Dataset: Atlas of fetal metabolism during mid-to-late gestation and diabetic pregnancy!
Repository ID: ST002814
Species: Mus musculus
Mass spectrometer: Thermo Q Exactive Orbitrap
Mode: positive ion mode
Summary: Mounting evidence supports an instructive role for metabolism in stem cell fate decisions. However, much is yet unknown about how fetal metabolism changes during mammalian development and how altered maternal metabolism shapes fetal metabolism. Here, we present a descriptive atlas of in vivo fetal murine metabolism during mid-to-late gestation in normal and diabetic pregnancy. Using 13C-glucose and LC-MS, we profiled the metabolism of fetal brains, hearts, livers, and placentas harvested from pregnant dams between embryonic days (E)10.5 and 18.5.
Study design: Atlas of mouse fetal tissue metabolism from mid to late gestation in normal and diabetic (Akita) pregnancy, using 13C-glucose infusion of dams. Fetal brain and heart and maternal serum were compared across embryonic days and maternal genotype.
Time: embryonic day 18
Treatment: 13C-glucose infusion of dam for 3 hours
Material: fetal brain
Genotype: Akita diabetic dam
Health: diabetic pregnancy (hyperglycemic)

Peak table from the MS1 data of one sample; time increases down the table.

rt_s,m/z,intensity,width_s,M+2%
1341,138.0704,6.2e3,208,-
1341,217.0067,5.9e3,208,-
1341,161.0959,4.0e3,17,-
1345,174.0008,3.4e4,278,-
1345,139.0292,1.2e4,174,-
1345,195.9770,1.1e4,150,-
1345,263.9600,7.2e3,261,-
1345,224.0755,5.7e3,89,-
1345,304.9862,5.1e3,14,-
1348,141.0507,4.7e4,296,14
1348,198.0969,1.5e4,180,-
1348,219.9708,8.9e3,268,-
1348,159.0075,8.3e3,212,-
1348,242.1574,6.6e3,296,-
1348,164.0245,5.3e3,109,-
1348,271.0898,4.0e3,58,-
1351,166.0460,7.0e4,319,-
1351,375.9245,8.8e3,268,-
1351,240.9976,7.4e3,254,-
1351,118.1204,4.6e3,51,-
1355,182.0235,6.1e4,299,-
1355,97.9917,5.3e4,292,-
1355,135.0666,2.8e4,323,-
1355,140.9970,2.0e4,243,-
1355,229.1540,7.1e3,316,-
1355,124.0039,6.1e3,264,-
1355,261.9455,6.0e3,271,-
1355,143.0302,5.7e3,177,-
1355,149.1654,5.2e3,58,-
1355,196.0392,4.9e3,79,-
1355,89.0602,4.4e3,61,-
1358,139.0178,1.5e5,313,-
1358,137.9837,5.0e4,288,-
1358,122.0064,4.3e4,285,-
1358,212.0641,3.0e4,30,-
1358,96.9577,1.8e4,288,-
1358,197.0087,1.8e4,243,-
1358,125.0379,1.2e4,306,-
1358,304.9362,1.1e4,267,-
1358,220.9191,8.8e3,167,-
